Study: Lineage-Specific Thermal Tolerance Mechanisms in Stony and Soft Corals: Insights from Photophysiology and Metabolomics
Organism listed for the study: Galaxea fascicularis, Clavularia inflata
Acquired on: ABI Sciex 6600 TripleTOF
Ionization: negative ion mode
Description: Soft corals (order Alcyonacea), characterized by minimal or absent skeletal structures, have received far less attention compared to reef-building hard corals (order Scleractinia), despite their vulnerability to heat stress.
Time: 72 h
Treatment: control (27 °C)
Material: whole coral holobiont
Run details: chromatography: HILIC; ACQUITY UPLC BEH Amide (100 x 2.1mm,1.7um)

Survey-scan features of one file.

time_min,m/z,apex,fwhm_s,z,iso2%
9.25,83.025,1.3e7,11,-,-
9.25,99.020,7.7e6,3,-,-
9.25,112.015,2.6e6,12,-,-
9.25,122.036,7.4e5,7,-,-
9.26,115.051,2.3e6,7,-,-
9.28,82.030,1.9e6,9,-,-
9.29,96.970,1.4e6,16,-,-
9.31,87.020,3.2e6,4,-,-
9.31,126.970,1.2e6,8,-,-
9.32,115.051,2.3e6,8,-,-
9.32,98.025,2.0e6,6,-,-
9.34,108.020,1.5e6,5,-,-
9.35,98.025,2.0e6,3,-,-
9.35,114.020,1.5e6,7,-,-
9.35,124.052,1.4e6,3,-,-
9.37,92.025,1.4e7,7,-,-
9.37,91.030,3.5e6,19,-,-
9.38,116.929,8.2e6,4,-,-
9.38,112.015,2.5e6,3,1,-
9.38,165.019,1.5e6,174,-,-
9.42,116.929,9.1e6,2,-,-
9.42,87.020,3.3e6,9,-,-
9.42,114.020,1.6e6,22,-,-
9.43,83.025,1.3e7,5,-,-
9.43,99.020,7.7e6,7,-,-
9.43,75.009,2.6e6,27,-,-
9.43,108.020,1.4e6,10,-,-
9.43,258.927,7.1e5,65,-,-
9.44,112.015,2.6e6,4,-,-
9.44,135.945,2.2e6,62,-,-
9.45,116.929,8.9e6,10,-,-
9.45,126.970,1.1e6,7,-,-
9.45,273.883,8.3e5,69,-,-
9.46,350.860,6.9e5,67,1,22
9.48,272.883,4.1e6,70,-,-
9.48,82.030,1.8e6,4,-,-
9.48,184.938,9.5e5,63,-,-
9.49,116.025,1.5e6,19,-,-
9.49,137.941,9.1e5,59,-,-
9.52,112.015,2.5e6,5,-,-
9.52,100.004,2.0e6,26,-,-
9.53,83.025,1.3e7,4,-,-
9.54,122.036,8.3e5,17,-,-
9.55,124.052,1.4e6,13,-,-
9.56,82.030,1.9e6,7,-,-
9.57,92.025,1.4e7,11,-,-
9.57,99.020,7.6e6,6,-,-
9.57,75.009,2.4e6,8,-,-
9.57,115.051,2.2e6,11,-,-
9.57,112.999,1.4e6,44,-,-
9.61,126.970,1.1e6,5,-,-
9.63,109.041,1.5e6,18,1,-
9.63,124.052,1.4e6,7,-,-
9.64,83.025,1.4e7,18,-,-
9.67,75.009,2.5e6,5,-,-
9.69,116.929,7.8e6,7,-,-
9.71,87.020,3.4e6,15,-,-
9.71,113.036,1.5e6,3,-,-
9.73,108.020,1.6e6,11,-,-
9.74,116.929,7.8e6,5,-,-
9.74,112.015,2.8e6,9,-,-
9.74,100.004,2.1e6,21,-,-
9.74,82.030,1.9e6,3,-,-
9.75,91.030,3.4e6,5,-,-
9.79,109.041,1.6e6,4,-,-
9.79,124.052,1.4e6,7,-,-
9.82,174.955,2.7e6,13,-,-
9.82,244.961,9.7e5,13,-,-
9.82,164.035,9.3e5,101,-,-
9.82,227.006,7.5e5,77,-,-
9.83,166.984,3.9e6,14,-,-
9.83,155.947,1.9e6,13,1,-
9.83,156.944,1.5e6,12,-,-
9.83,208.935,1.3e6,16,-,-
9.83,294.888,6.8e5,12,-,-
9.84,232.925,1.1e7,13,-,-
9.84,99.020,7.8e6,15,-,-
9.84,173.958,4.0e6,13,1,-
9.84,115.051,2.7e6,15,-,-
9.84,234.922,1.2e6,12,-,-
9.84,310.902,1.2e6,12,-,-
9.84,304.928,9.0e5,11,-,-
9.85,233.924,1.8e6,11,-,-
9.85,95.025,1.5e6,69,-,-
9.85,293.891,1.0e6,11,-,-
9.85,370.869,8.8e5,12,1,22
9.85,85.006,8.1e5,7,-,-
9.86,292.892,4.3e6,13,-,-
9.86,196.994,3.1e6,15,-,-
9.86,118.005,9.7e5,10,-,-
9.87,82.030,2.7e6,8,-,-
9.87,178.984,6.8e5,15,-,-
9.88,83.025,1.3e7,3,-,-
9.88,91.030,7.0e6,8,-,-
9.88,94.981,1.7e6,87,-,-
9.88,89.014,1.1e6,5,-,-
9.89,286.911,7.6e5,13,-,-
9.91,119.036,1.3e6,15,-,-
9.92,126.970,5.8e6,9,-,-
9.92,105.046,1.7e6,7,-,-
9.92,256.961,8.3e5,13,-,-
9.93,73.041,9.0e5,250,-,-
9.94,87.020,8.4e6,3,-,-
9.94,99.020,8.3e6,7,-,-
9.94,106.041,6.8e6,3,-,-
9.94,95.025,1.9e6,5,-,-
9.96,83.025,1.4e7,7,-,-
9.96,79.030,6.1e6,7,-,-
9.97,115.051,2.8e6,6,-,-
9.98,109.041,2.2e6,7,-,-
9.98,105.046,2.0e6,4,-,-
9.99,94.981,3.0e6,7,-,-
9.99,95.025,2.2e6,6,-,-
10.01,79.030,8.1e6,3,-,-
10.01,106.041,8.1e6,4,-,-
10.01,93.009,5.2e6,5,-,-
10.02,126.970,7.0e6,7,-,-
10.02,197.808,1.3e6,3,-,-
10.02,195.811,1.0e6,3,-,-
10.03,87.020,1.1e7,5,-,-
10.03,98.025,3.1e6,26,-,-
10.04,105.046,2.6e6,3,-,-
10.06,115.051,2.7e6,5,-,-
10.07,99.020,8.3e6,7,-,-
10.07,98.025,2.8e6,3,-,-
10.07,109.041,2.7e6,5,-,-
10.08,106.041,1.0e7,5,-,-
10.08,85.006,9.8e5,7,-,-
10.12,115.051,2.8e6,7,-,-
10.13,126.970,9.6e6,6,-,-
10.13,135.020,8.9e6,21,-,-
10.13,93.009,7.2e6,6,-,-
10.13,405.278,5.2e6,3,1,-
10.13,412.249,4.6e6,4,1,-
10.13,486.250,3.7e6,5,1,-
10.13,105.046,3.3e6,5,-,-
10.13,86.000,3.1e6,3,-,-
10.13,470.255,3.1e6,4,1,-
10.13,301.217,2.9e6,4,1,-
10.13,95.025,2.7e6,7,-,-
10.13,528.260,2.0e6,4,1,-
10.13,286.181,1.6e6,5,-,-
10.13,403.262,1.6e6,3,-,-
10.13,476.981,1.3e6,3,-,-
10.13,275.202,1.2e6,5,1,-
10.13,428.244,9.3e5,5,-,-
10.13,391.262,9.1e5,3,-,-
10.13,478.978,8.6e5,5,-,-
10.13,94.030,7.7e5,33,-,-
10.13,156.067,7.6e5,7,-,-
10.13,474.984,7.4e5,4,-,-
10.14,79.030,1.1e7,8,-,-
10.14,303.233,8.8e6,4,1,-
10.14,82.041,5.4e6,19,-,-
10.14,255.233,2.8e6,8,1,-
10.14,279.233,2.5e6,4,1,-
10.14,281.249,2.3e6,4,1,-
10.14,601.361,1.9e6,4,-,-
10.14,327.233,1.3e6,5,-,-
10.14,277.217,1.2e6,5,-,-
10.14,546.401,1.1e6,3,-,-
10.15,106.005,1.6e6,17,-,-
10.16,283.264,1.3e6,9,1,-
10.17,79.030,1.1e7,2,-,-
10.17,86.000,3.2e6,15,-,-
10.18,87.020,1.5e7,17,1,-
10.18,106.041,1.2e7,6,-,-
10.18,82.030,4.1e6,40,1,-
10.18,105.046,3.7e6,5,1,-
10.18,109.004,3.2e6,19,-,-
10.18,95.025,2.7e6,3,-,-
10.18,86.025,2.1e6,33,-,-
10.18,336.899,1.4e6,17,-,-
10.19,126.970,1.2e7,4,-,-
10.19,93.009,8.8e6,4,-,-
10.19,98.025,2.8e6,3,-,-
10.19,113.036,2.2e6,29,-,-
10.20,112.015,4.3e6,27,-,-
10.23,106.041,1.3e7,14,-,-
10.23,79.030,1.2e7,6,1,-
10.23,109.041,3.1e6,11,-,-
10.23,106.005,1.9e6,4,-,-
10.23,272.883,8.5e5,5,-,-
10.24,93.009,1.0e7,3,-,-
10.24,82.041,5.2e6,7,-,-
10.25,89.014,2.3e6,18,-,-
10.25,258.921,2.2e6,13,-,-
10.25,276.932,1.1e6,15,-,-
10.26,81.046,9.8e5,19,-,-
10.27,99.020,9.1e6,10,-,-
10.27,95.025,2.7e6,4,-,-
10.28,122.000,3.9e6,11,-,-
10.28,76.970,3.1e6,10,-,-
10.28,112.999,1.6e6,35,-,-
10.29,94.981,1.0e7,6,-,-
10.29,116.929,8.3e6,5,-,-
10.29,109.004,4.6e6,7,-,-
10.29,85.007,9.6e5,9,-,-
10.30,128.968,6.7e6,11,-,-
10.30,112.015,3.8e6,19,-,-
